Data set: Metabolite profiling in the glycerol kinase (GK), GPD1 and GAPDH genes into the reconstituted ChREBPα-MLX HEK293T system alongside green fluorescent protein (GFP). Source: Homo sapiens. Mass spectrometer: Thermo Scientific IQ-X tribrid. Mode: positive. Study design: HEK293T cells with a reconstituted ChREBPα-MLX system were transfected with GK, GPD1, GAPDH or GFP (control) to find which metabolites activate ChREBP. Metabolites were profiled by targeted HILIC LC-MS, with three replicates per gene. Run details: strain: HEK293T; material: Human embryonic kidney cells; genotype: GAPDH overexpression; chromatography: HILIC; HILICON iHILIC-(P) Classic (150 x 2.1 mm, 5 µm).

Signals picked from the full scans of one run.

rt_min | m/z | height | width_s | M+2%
9.25 | 400.245 | 9.3e4 | 6 | -
9.25 | 260.186 | 9.0e4 | 19 | -
9.25 | 112.087 | 8.4e4 | 17 | -
9.25 | 250.082 | 8.3e4 | 14 | -
9.25 | 234.077 | 8.1e4 | 13 | -
9.25 | 426.092 | 8.1e4 | 5 | -
9.25 | 152.057 | 7.6e4 | 6 | -
9.25 | 667.171 | 7.5e4 | 6 | -
9.25 | 219.098 | 7.3e4 | 25 | -
9.25 | 332.075 | 6.5e4 | 10 | -
9.25 | 402.022 | 6.5e4 | 5 | -
9.25 | 101.107 | 5.9e4 | 22 | -
9.25 | 229.097 | 5.9e4 | 30 | -
9.25 | 241.155 | 5.8e4 | 19 | -
9.25 | 294.091 | 5.6e4 | 11 | -
9.25 | 279.159 | 5.6e4 | 21 | -
9.25 | 179.064 | 5.3e4 | 17 | -
9.25 | 334.082 | 5.2e4 | 6 | -
9.25 | 240.160 | 5.2e4 | 13 | -
9.25 | 383.219 | 5.2e4 | 11 | -
9.25 | 125.107 | 5.2e4 | 45 | -
9.25 | 283.123 | 5.0e4 | 45 | -
9.25 | 106.086 | 4.9e4 | 30 | -
9.25 | 166.098 | 4.8e4 | 47 | -
9.25 | 265.112 | 4.8e4 | 19 | -
9.25 | 75.100 | 4.7e4 | 11 | -
9.25 | 174.896 | 4.6e4 | 11 | -
9.25 | 313.177 | 4.6e4 | 13 | -
9.25 | 157.080 | 4.5e4 | 11 | -
9.25 | 290.270 | 4.3e4 | 17 | -
9.25 | 257.150 | 4.3e4 | 30 | -
9.25 | 421.174 | 4.1e4 | 6 | -
9.25 | 158.081 | 4.1e4 | 19 | -
9.25 | 209.165 | 3.9e4 | 20 | -
9.27 | 906.281 | 6.5e4 | 11 | -
9.27 | 132.080 | 5.3e4 | 11 | -
9.27 | 683.166 | 4.3e4 | 8 | -
9.30 | 146.118 | 1.2e5 | 8 | -
9.30 | 103.087 | 6.9e4 | 19 | -
9.33 | 422.037 | 6.8e5 | 9 | -
9.33 | 348.141 | 3.0e5 | 9 | -
9.33 | 158.027 | 1.8e5 | 8 | -
9.33 | 334.125 | 1.2e5 | 8 | -
9.33 | 375.116 | 1.1e5 | 6 | -
9.33 | 465.052 | 1.1e5 | 8 | -
9.33 | 766.701 | 1.0e5 | 11 | -
9.33 | 766.856 | 9.1e4 | 11 | -
9.33 | 906.373 | 5.7e4 | 8 | -
9.33 | 767.010 | 5.1e4 | 8 | -
9.33 | 311.091 | 4.2e4 | 6 | -
9.35 | 274.015 | 6.5e5 | 8 | 5
9.35 | 225.016 | 4.2e5 | 6 | -
9.35 | 88.112 | 3.2e5 | 11 | -
9.35 | 261.037 | 3.1e5 | 6 | -
9.35 | 830.593 | 2.8e5 | 8 | -
9.35 | 127.039 | 2.8e5 | 6 | -
9.35 | 243.027 | 2.8e5 | 6 | -
9.35 | 830.509 | 2.2e5 | 8 | -
9.35 | 278.064 | 2.1e5 | 6 | -
9.35 | 309.166 | 1.9e5 | 15 | -
9.35 | 830.426 | 1.5e5 | 13 | -
9.35 | 830.843 | 1.5e5 | 8 | -
9.35 | 98.984 | 1.5e5 | 6 | -
9.35 | 207.006 | 1.4e5 | 6 | -
9.35 | 295.151 | 1.4e5 | 11 | -
9.35 | 830.342 | 1.3e5 | 9 | -
9.35 | 442.148 | 1.2e5 | 6 | -
9.35 | 905.827 | 1.1e5 | 8 | -
9.35 | 298.053 | 1.0e5 | 8 | -
9.35 | 905.918 | 9.7e4 | 9 | -
9.35 | 906.100 | 9.6e4 | 14 | -
9.35 | 766.547 | 9.5e4 | 11 | -
9.35 | 905.736 | 9.2e4 | 9 | -
9.35 | 906.191 | 8.0e4 | 9 | -
9.35 | 830.927 | 7.7e4 | 9 | -
9.35 | 766.624 | 7.2e4 | 11 | -
9.35 | 333.059 | 7.1e4 | 8 | -
9.35 | 145.097 | 7.1e4 | 6 | -
9.35 | 766.933 | 6.9e4 | 11 | -
9.35 | 127.087 | 6.5e4 | 14 | -
9.35 | 352.093 | 6.2e4 | 11 | -
9.35 | 123.079 | 5.0e4 | 42 | -
9.35 | 333.087 | 4.8e4 | 19 | -
9.35 | 298.994 | 4.7e4 | 8 | -
9.35 | 272.154 | 4.7e4 | 6 | -
9.35 | 184.084 | 4.1e4 | 5 | -
9.35 | 365.208 | 4.0e4 | 33 | -
9.35 | 996.611 | 4.0e4 | 12 | -
9.38 | 337.172 | 5.3e5 | 6 | -
9.38 | 319.114 | 2.5e5 | 6 | -
9.38 | 790.004 | 6.7e4 | 6 | -
9.38 | 195.977 | 6.6e4 | 6 | -
9.38 | 768.033 | 6.4e4 | 6 | -
9.38 | 192.033 | 5.0e4 | 8 | -
9.38 | 766.471 | 4.3e4 | 14 | -
9.38 | 996.508 | 3.9e4 | 9 | -
9.40 | 327.597 | 3.0e5 | 6 | -
9.43 | 547.000 | 4.1e5 | 11 | -
9.43 | 654.187 | 3.5e5 | 8 | -
9.43 | 627.950 | 2.8e5 | 11 | -
9.43 | 586.977 | 2.1e5 | 9 | -
9.43 | 85.076 | 1.3e5 | 12 | -
9.43 | 547.983 | 1.2e5 | 6 | -
9.43 | 589.010 | 9.6e4 | 11 | -
9.43 | 127.000 | 7.0e4 | 11 | -
9.43 | 750.071 | 6.9e4 | 8 | -
9.43 | 633.996 | 5.9e4 | 8 | -
9.43 | 140.082 | 5.7e4 | 9 | -
9.43 | 127.003 | 5.5e4 | 9 | -
9.43 | 772.040 | 4.2e4 | 8 | -
9.48 | 100.024 | 5.1e4 | 14 | -
9.51 | 123.040 | 6.5e5 | 12 | 13
9.51 | 172.061 | 3.2e5 | 6 | -
9.51 | 348.071 | 2.8e5 | 22 | -
9.51 | 545.957 | 2.0e5 | 12 | -
9.51 | 97.991 | 1.4e5 | 12 | -
9.51 | 567.929 | 1.4e5 | 11 | 29
9.51 | 134.045 | 1.3e5 | 6 | -
9.51 | 141.051 | 1.1e5 | 12 | -
9.51 | 139.018 | 9.5e4 | 12 | -
9.51 | 124.041 | 8.1e4 | 6 | -
9.51 | 290.099 | 8.0e4 | 14 | -
9.51 | 507.968 | 7.9e4 | 9 | -
9.51 | 82.014 | 7.4e4 | 6 | -
9.51 | 144.066 | 7.1e4 | 9 | -
9.51 | 333.058 | 6.5e4 | 8 | -
9.51 | 192.051 | 5.9e4 | 6 | -
9.51 | 551.955 | 5.8e4 | 11 | -
9.51 | 511.011 | 4.5e4 | 11 | -
9.51 | 291.156 | 4.2e4 | 14 | -
9.51 | 548.999 | 4.1e4 | 9 | -
9.51 | 241.155 | 4.0e4 | 17 | -
9.51 | 360.141 | 4.0e4 | 6 | -
9.51 | 351.070 | 4.0e4 | 9 | -
9.53 | 130.050 | 5.0e5 | 12 | -
9.53 | 287.088 | 2.0e5 | 8 | -
9.53 | 84.044 | 1.2e5 | 9 | -
9.53 | 263.088 | 9.9e4 | 6 | -
9.53 | 834.064 | 9.1e4 | 6 | -
9.53 | 269.077 | 9.1e4 | 8 | -
9.53 | 158.045 | 7.7e4 | 9 | -
9.53 | 812.094 | 5.1e4 | 6 | -
9.53 | 228.113 | 4.6e4 | 5 | -
9.53 | 264.054 | 4.6e4 | 9 | -
9.53 | 241.082 | 4.6e4 | 9 | -
9.53 | 715.966 | 4.3e4 | 6 | -
9.56 | 238.038 | 6.7e5 | 9 | -
9.56 | 327.080 | 3.4e5 | 6 | -
9.56 | 250.051 | 1.7e5 | 6 | -
9.56 | 408.162 | 1.0e5 | 6 | -
9.56 | 292.010 | 9.0e4 | 8 | -
9.56 | 273.999 | 4.6e4 | 8 | -
9.58 | 428.037 | 5.3e5 | 12 | -
9.58 | 104.103 | 2.9e5 | 12 | -
9.58 | 85.076 | 1.3e5 | 11 | -
9.61 | 162.113 | 2.5e5 | 9 | -
9.61 | 685.180 | 1.6e5 | 11 | -
9.63 | 744.083 | 3.7e5 | 9 | 7
9.63 | 247.094 | 2.9e5 | 15 | -
9.63 | 258.110 | 2.6e5 | 16 | -
9.63 | 105.104 | 2.4e5 | 12 | -
9.63 | 105.113 | 1.1e5 | 11 | -
9.63 | 248.077 | 1.0e5 | 11 | -
9.63 | 830.341 | 9.2e4 | 6 | -
9.63 | 182.085 | 9.1e4 | 11 | -
9.63 | 854.122 | 5.4e4 | 8 | -
9.63 | 334.036 | 5.1e4 | 6 | -
9.63 | 335.109 | 4.7e4 | 8 | -
9.66 | 104.114 | 8.7e4 | 12 | -
9.66 | 627.175 | 6.3e4 | 9 | -
9.66 | 202.997 | 5.6e4 | 8 | -
9.69 | 404.026 | 5.8e5 | 8 | -
9.69 | 291.083 | 1.6e5 | 8 | -
9.69 | 134.045 | 1.5e5 | 8 | -
9.69 | 112.051 | 1.1e5 | 6 | -
9.69 | 250.988 | 9.4e4 | 11 | -
9.69 | 174.887 | 9.4e4 | 6 | -
9.69 | 645.132 | 9.2e4 | 8 | -
9.69 | 441.982 | 6.0e4 | 6 | -
9.71 | 444.032 | 4.4e5 | 8 | -
9.71 | 213.099 | 3.4e5 | 23 | -
9.71 | 194.085 | 2.8e5 | 22 | -
9.71 | 590.090 | 2.5e5 | 8 | -
9.71 | 214.091 | 2.0e5 | 23 | -
9.71 | 306.077 | 1.6e5 | 9 | -
9.71 | 228.086 | 6.3e4 | 11 | -
9.71 | 352.093 | 5.6e4 | 17 | -
9.79 | 83.060 | 5.7e5 | 8 | -
9.79 | 74.096 | 4.9e5 | 6 | -
9.79 | 208.170 | 4.7e5 | 6 | -
9.79 | 485.280 | 4.6e5 | 11 | -
9.79 | 100.112 | 3.9e5 | 8 | -
9.79 | 188.176 | 3.9e5 | 6 | -
9.79 | 86.060 | 3.8e5 | 6 | -
9.79 | 259.093 | 3.7e5 | 8 | -
9.79 | 99.055 | 3.6e5 | 8 | -
9.79 | 190.108 | 3.6e5 | 6 | -
9.79 | 168.066 | 3.6e5 | 6 | -
9.79 | 157.097 | 3.2e5 | 8 | -
9.79 | 88.076 | 3.2e5 | 6 | -
9.79 | 81.045 | 3.1e5 | 12 | -
9.79 | 194.118 | 3.1e5 | 8 | -
9.79 | 156.077 | 3.1e5 | 9 | -
9.79 | 618.451 | 3.1e5 | 9 | -
9.79 | 95.060 | 3.0e5 | 6 | -
9.79 | 705.797 | 3.0e5 | 11 | -
9.79 | 202.180 | 2.8e5 | 6 | -
9.79 | 85.076 | 2.7e5 | 12 | -
9.79 | 103.087 | 2.6e5 | 8 | -
9.79 | 115.123 | 2.6e5 | 6 | -
9.79 | 158.154 | 2.5e5 | 6 | -
9.79 | 101.071 | 2.4e5 | 9 | -
9.79 | 279.094 | 2.4e5 | 6 | -
9.79 | 125.071 | 2.4e5 | 6 | -
9.79 | 194.154 | 2.0e5 | 6 | -
9.79 | 112.087 | 1.9e5 | 6 | -
9.79 | 150.055 | 1.9e5 | 14 | -
9.79 | 262.051 | 1.8e5 | 29 | -
9.79 | 309.166 | 1.8e5 | 11 | -
9.79 | 290.146 | 1.8e5 | 8 | -
9.79 | 247.167 | 1.6e5 | 8 | -
9.79 | 266.056 | 1.6e5 | 5 | -
9.79 | 207.124 | 1.5e5 | 9 | -
9.79 | 167.082 | 1.4e5 | 14 | -
9.79 | 120.102 | 1.3e5 | 5 | -
9.79 | 111.092 | 1.3e5 | 11 | -
9.79 | 226.155 | 1.3e5 | 6 | -
9.79 | 260.186 | 1.2e5 | 9 | -
9.79 | 204.123 | 1.2e5 | 9 | -
9.79 | 114.069 | 1.1e5 | 8 | -
9.79 | 195.123 | 1.1e5 | 8 | -
9.79 | 400.245 | 1.0e5 | 8 | -
9.79 | 209.165 | 1.0e5 | 5 | -
9.79 | 283.122 | 9.0e4 | 8 | -
9.79 | 117.066 | 8.9e4 | 8 | -
9.79 | 100.076 | 8.8e4 | 8 | -
9.79 | 166.098 | 8.6e4 | 8 | -
9.79 | 309.218 | 8.4e4 | 5 | -
9.79 | 239.149 | 8.4e4 | 8 | -
9.79 | 87.055 | 8.3e4 | 8 | -
9.79 | 101.107 | 8.3e4 | 9 | -
9.79 | 156.138 | 8.1e4 | 5 | -
9.79 | 135.077 | 8.0e4 | 5 | -
9.79 | 290.269 | 8.0e4 | 9 | -
9.79 | 129.102 | 7.8e4 | 8 | -
9.79 | 165.114 | 7.4e4 | 11 | -
9.79 | 146.118 | 7.4e4 | 8 | -
9.79 | 89.071 | 6.9e4 | 9 | -
9.79 | 240.159 | 6.9e4 | 5 | -
9.79 | 109.076 | 6.7e4 | 14 | -
9.79 | 707.086 | 6.7e4 | 9 | -
9.79 | 155.082 | 6.5e4 | 5 | -
9.79 | 126.103 | 6.3e4 | 15 | -
9.79 | 337.172 | 6.1e4 | 9 | -
9.79 | 139.018 | 6.1e4 | 5 | -
9.79 | 234.077 | 6.0e4 | 5 | -
9.79 | 383.218 | 5.6e4 | 11 | -
9.79 | 252.171 | 5.3e4 | 5 | -
9.84 | 706.513 | 6.0e5 | 9 | -
9.84 | 823.930 | 4.7e5 | 9 | -
9.84 | 706.657 | 3.4e5 | 8 | -
9.84 | 617.699 | 2.9e5 | 8 | -
9.84 | 824.264 | 2.8e5 | 6 | -
9.84 | 823.261 | 2.3e5 | 8 | -
9.84 | 988.516 | 1.6e5 | 6 | -
9.84 | 427.096 | 7.6e4 | 9 | -
9.84 | 87.092 | 6.4e4 | 9 | -
9.84 | 137.082 | 6.0e4 | 9 | -
9.84 | 88.022 | 6.0e4 | 8 | -
9.84 | 153.543 | 5.5e4 | 6 | -
9.84 | 381.090 | 5.4e4 | 5 | -
9.84 | 121.069 | 5.3e4 | 8 | -
9.84 | 102.091 | 5.3e4 | 8 | -
9.84 | 128.118 | 4.3e4 | 11 | -
9.84 | 99.079 | 4.3e4 | 15 | -
9.84 | 225.196 | 4.2e4 | 12 | -
9.84 | 182.190 | 4.0e4 | 12 | -
9.87 | 484.117 | 4.4e5 | 8 | 8
9.87 | 308.091 | 4.4e5 | 12 | 7
9.87 | 651.116 | 4.2e5 | 9 | 18
9.87 | 823.429 | 3.1e5 | 9 | -
9.87 | 635.140 | 2.4e5 | 8 | -
9.87 | 153.288 | 2.1e5 | 6 | -
9.87 | 153.292 | 1.7e5 | 6 | -
9.87 | 706.800 | 1.6e5 | 9 | -
9.87 | 308.082 | 1.2e5 | 9 | -
9.87 | 399.145 | 1.2e5 | 11 | -
9.87 | 618.576 | 1.1e5 | 11 | -
9.87 | 153.539 | 5.9e4 | 6 | -
9.87 | 550.128 | 5.8e4 | 9 | -
9.87 | 324.086 | 5.7e4 | 6 | -
9.87 | 988.915 | 5.6e4 | 6 | -
9.87 | 606.122 | 5.2e4 | 6 | -
9.87 | 538.128 | 4.0e4 | 8 | -
9.89 | 612.128 | 1.1e5 | 9 | -
9.89 | 568.138 | 1.0e5 | 4 | -
9.92 | 556.138 | 1.3e5 | 9 | -
9.94 | 250.051 | 4.0e5 | 12 | -
9.94 | 746.100 | 3.6e5 | 6 | -
9.94 | 243.645 | 2.0e5 | 14 | -
9.94 | 258.151 | 9.1e4 | 6 | -
9.94 | 248.077 | 7.4e4 | 8 | -
9.94 | 234.077 | 6.9e4 | 11 | -
9.94 | 467.998 | 5.0e4 | 9 | -
9.94 | 421.174 | 4.2e4 | 14 | -
10.02 | 274.041 | 5.0e5 | 6 | 12
10.02 | 407.032 | 2.9e5 | 6 | -
10.02 | 215.017 | 2.8e5 | 6 | -
10.02 | 279.687 | 2.6e5 | 11 | -
10.02 | 380.113 | 2.2e5 | 8 | -
10.02 | 297.057 | 1.1e5 | 6 | -
10.02 | 277.032 | 7.5e4 | 8 | -
10.02 | 444.988 | 5.3e4 | 6 | -
10.02 | 272.008 | 4.5e4 | 8 | -
10.02 | 293.987 | 4.1e4 | 11 | -
10.04 | 100.112 | 2.9e5 | 17 | -
10.04 | 259.022 | 1.4e5 | 6 | -
10.04 | 266.056 | 4.8e4 | 11 | -
10.07 | 144.048 | 2.8e5 | 22 | 4
10.07 | 775.213 | 1.5e5 | 8 | -
10.07 | 548.085 | 9.5e4 | 8 | -
10.07 | 388.111 | 6.4e4 | 8 | -
10.07 | 451.150 | 4.5e4 | 11 | -
10.10 | 85.076 | 8.4e4 | 6 | -
10.10 | 698.973 | 7.3e4 | 8 | -
10.12 | 710.080 | 1.9e5 | 8 | -
10.12 | 709.936 | 1.6e5 | 9 | -
10.12 | 310.009 | 1.0e5 | 8 | -
10.12 | 709.793 | 1.0e5 | 9 | -
10.12 | 385.135 | 6.4e4 | 8 | -
10.12 | 827.924 | 5.1e4 | 11 | -
10.12 | 828.425 | 5.0e4 | 11 | -
10.12 | 292.983 | 4.2e4 | 8 | -
10.12 | 537.100 | 4.1e4 | 9 | -
10.12 | 140.082 | 4.0e4 | 27 | -
10.15 | 524.957 | 6.6e5 | 8 | 15
10.15 | 123.040 | 4.3e5 | 14 | 15
10.15 | 547.973 | 3.9e5 | 8 | 14
10.15 | 523.973 | 3.3e5 | 8 | -
10.15 | 990.915 | 1.3e5 | 8 | 23
10.15 | 710.223 | 1.2e5 | 8 | -
10.15 | 139.098 | 9.5e4 | 12 | -
10.15 | 97.991 | 9.2e4 | 14 | -
10.15 | 163.098 | 8.7e4 | 12 | -
10.15 | 710.366 | 8.4e4 | 8 | -
10.15 | 828.091 | 8.3e4 | 9 | -
10.15 | 141.051 | 6.7e4 | 17 | -
10.15 | 544.902 | 5.9e4 | 9 | -
10.15 | 928.001 | 5.9e4 | 8 | -
10.15 | 139.018 | 5.5e4 | 16 | -
10.15 | 968.946 | 5.2e4 | 6 | -
10.15 | 100.024 | 4.9e4 | 17 | -
10.15 | 621.446 | 4.8e4 | 9 | -
10.15 | 604.923 | 4.7e4 | 11 | -
10.15 | 709.649 | 4.5e4 | 11 | -
10.15 | 621.570 | 4.4e4 | 9 | -
10.15 | 124.041 | 4.4e4 | 17 | -
10.15 | 621.320 | 4.4e4 | 11 | -
10.17 | 606.086 | 5.7e5 | 9 | 5
10.17 | 522.933 | 1.1e5 | 11 | -
10.20 | 356.059 | 9.6e4 | 14 | -
10.20 | 349.125 | 5.0e4 | 6 | -
10.23 | 262.051 | 9.5e4 | 25 | -
10.23 | 96.045 | 5.7e4 | 100 | -
10.23 | 134.118 | 5.3e4 | 12 | -
10.23 | 104.111 | 4.8e4 | 13 | -
10.23 | 313.177 | 4.6e4 | 58 | -
10.25 | 104.110 | 5.4e4 | 11 | -
10.31 | 102.128 | 5.2e5 | 8 | -
10.31 | 250.051 | 4.6e5 | 9 | 17
10.31 | 268.104 | 4.2e5 | 19 | -
10.31 | 194.085 | 4.1e5 | 31 | -
10.31 | 128.071 | 4.1e5 | 19 | -
10.31 | 188.116 | 3.7e5 | 6 | -
10.31 | 375.224 | 3.7e5 | 5 | -
10.31 | 190.108 | 3.4e5 | 17 | -
10.31 | 239.139 | 3.0e5 | 17 | -
10.31 | 81.045 | 2.9e5 | 13 | -
10.31 | 74.060 | 2.9e5 | 47 | -
10.31 | 156.077 | 2.8e5 | 8 | -
10.31 | 212.165 | 2.8e5 | 20 | -
10.31 | 371.316 | 2.7e5 | 6 | -
10.31 | 171.138 | 2.6e5 | 74 | -
10.31 | 146.980 | 2.6e5 | 20 | -
10.31 | 166.086 | 2.5e5 | 20 | -
10.31 | 266.056 | 2.4e5 | 6 | -
10.31 | 609.939 | 2.2e5 | 5 | -
10.31 | 194.154 | 2.1e5 | 17 | -
10.31 | 112.087 | 2.1e5 | 6 | -
10.31 | 969.335 | 2.1e5 | 6 | -
10.31 | 279.094 | 2.0e5 | 8 | -
10.31 | 95.060 | 1.9e5 | 17 | -
10.31 | 587.970 | 1.8e5 | 5 | -
10.31 | 226.180 | 1.6e5 | 6 | -
10.31 | 159.077 | 1.6e5 | 58 | -
10.31 | 310.202 | 1.6e5 | 17 | -
10.31 | 132.066 | 1.5e5 | 11 | -
10.31 | 421.174 | 1.3e5 | 6 | -
10.31 | 114.055 | 1.3e5 | 6 | -
10.31 | 76.039 | 1.3e5 | 6 | -
